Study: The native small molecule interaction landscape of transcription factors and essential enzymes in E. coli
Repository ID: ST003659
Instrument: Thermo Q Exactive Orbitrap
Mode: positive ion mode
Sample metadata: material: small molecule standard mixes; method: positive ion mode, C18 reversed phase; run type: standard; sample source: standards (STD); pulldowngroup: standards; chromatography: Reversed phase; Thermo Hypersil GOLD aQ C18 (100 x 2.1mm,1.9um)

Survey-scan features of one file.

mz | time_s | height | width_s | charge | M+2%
366.808 | 62 | 3.9e4 | 11 | - | -
381.899 | 62 | 3.9e4 | 18 | - | -
284.267 | 62 | 3.2e4 | 10 | - | -
250.964 | 62 | 3.1e4 | 7 | - | -
251.925 | 62 | 2.8e4 | 9 | - | -
388.887 | 63 | 8.7e4 | 86 | - | -
502.755 | 63 | 5.7e4 | 98 | - | -
285.894 | 63 | 5.4e4 | 91 | - | -
430.793 | 63 | 4.4e4 | 41 | - | -
383.866 | 64 | 1.9e5 | 66 | - | -
354.912 | 64 | 1.6e5 | 100 | - | -
300.909 | 64 | 5.7e4 | 94 | - | -
482.791 | 64 | 5.7e4 | 39 | - | -
481.726 | 64 | 5.3e4 | 51 | - | -
226.932 | 64 | 3.8e4 | 41 | - | -
309.368 | 64 | 3.4e4 | 24 | - | -
222.932 | 65 | 2.3e5 | 66 | - | -
468.817 | 65 | 1.8e5 | 53 | - | -
312.902 | 65 | 1.8e5 | 56 | - | -
328.946 | 65 | 1.7e5 | 51 | - | -
226.928 | 65 | 8.9e4 | 64 | - | -
356.941 | 65 | 6.5e4 | 35 | - | -
413.890 | 65 | 6.0e4 | 51 | - | -
428.871 | 65 | 6.0e4 | 30 | - | -
336.837 | 65 | 5.6e4 | 52 | - | -
342.962 | 65 | 4.7e4 | 37 | - | -
417.866 | 65 | 3.9e4 | 34 | - | -
338.930 | 65 | 3.5e4 | 28 | - | -
265.930 | 66 | 1.7e5 | 65 | - | -
257.964 | 66 | 8.3e4 | 15 | - | -
259.909 | 66 | 5.8e4 | 36 | - | -
315.913 | 66 | 4.8e4 | 48 | - | -
456.867 | 66 | 4.5e4 | 32 | - | -
465.780 | 66 | 4.4e4 | 48 | - | -
404.841 | 66 | 3.8e4 | 17 | - | -
280.917 | 66 | 3.5e4 | 41 | - | -
344.886 | 66 | 3.3e4 | 24 | - | -
440.822 | 67 | 2.7e5 | 56 | - | -
412.827 | 67 | 1.1e5 | 56 | - | -
512.752 | 67 | 1.1e5 | 56 | - | -
174.985 | 67 | 9.2e4 | 56 | - | -
510.785 | 67 | 8.2e4 | 39 | - | -
382.853 | 67 | 6.4e4 | 60 | - | -
190.000 | 67 | 5.1e4 | 68 | - | -
411.861 | 67 | 3.2e4 | 9 | - | -
422.839 | 67 | 3.0e4 | 8 | - | -
257.248 | 67 | 3.0e4 | 23 | - | -
272.944 | 68 | 1.2e5 | 54 | - | -
284.906 | 68 | 7.5e4 | 49 | - | -
353.905 | 68 | 7.0e4 | 50 | - | -
176.998 | 68 | 5.9e4 | 53 | - | -
371.915 | 68 | 5.7e4 | 40 | - | -
282.899 | 68 | 5.6e4 | 7 | - | -
300.951 | 68 | 5.5e4 | 31 | - | -
244.949 | 68 | 4.9e4 | 35 | - | -
434.950 | 68 | 4.3e4 | 4 | - | -
245.023 | 68 | 4.2e4 | 7 | - | -
432.835 | 68 | 4.2e4 | 36 | - | -
441.781 | 68 | 3.8e4 | 36 | - | -
413.785 | 68 | 3.7e4 | 34 | - | -
299.295 | 68 | 3.5e4 | 40 | - | -
381.050 | 69 | 2.8e5 | 4 | - | -
272.009 | 69 | 2.8e5 | 6 | - | -
257.035 | 69 | 2.8e5 | 7 | - | -
384.926 | 69 | 2.6e5 | 7 | 1 | -
198.980 | 69 | 2.6e5 | 7 | - | -
279.059 | 69 | 2.5e5 | 6 | - | -
225.018 | 69 | 2.5e5 | 6 | - | -
215.012 | 69 | 2.4e5 | 7 | - | -
370.949 | 69 | 2.4e5 | 7 | - | -
238.995 | 69 | 1.8e5 | 7 | - | -
462.944 | 69 | 1.7e5 | 7 | - | -
464.935 | 69 | 1.5e5 | 6 | - | -
257.006 | 69 | 1.4e5 | 6 | - | -
360.991 | 69 | 1.3e5 | 6 | - | -
358.926 | 69 | 1.2e5 | 7 | - | -
297.033 | 69 | 1.2e5 | 7 | - | -
341.104 | 69 | 1.2e5 | 4 | - | -
526.980 | 69 | 1.0e5 | 5 | - | -
214.975 | 69 | 1.0e5 | 6 | - | -
281.002 | 69 | 1.0e5 | 7 | - | -
375.929 | 69 | 9.9e4 | 6 | - | -
444.798 | 69 | 9.7e4 | 54 | - | -
374.971 | 69 | 9.6e4 | 7 | - | -
474.895 | 69 | 9.5e4 | 6 | - | -
343.047 | 69 | 9.5e4 | 5 | - | -
300.005 | 69 | 9.0e4 | 6 | - | -
363.020 | 69 | 9.0e4 | 5 | - | -
424.953 | 69 | 8.9e4 | 6 | - | -
331.003 | 69 | 8.8e4 | 5 | - | -
394.904 | 69 | 8.6e4 | 6 | - | -
220.998 | 69 | 8.6e4 | 7 | - | -
280.905 | 69 | 8.0e4 | 88 | - | -
344.980 | 69 | 7.4e4 | 5 | - | -
227.051 | 69 | 7.2e4 | 5 | - | -
261.066 | 69 | 7.2e4 | 5 | - | -
216.991 | 69 | 7.0e4 | 6 | - | -
286.959 | 69 | 7.0e4 | 66 | - | -
382.865 | 69 | 6.5e4 | 43 | - | -
248.973 | 69 | 6.5e4 | 5 | - | -
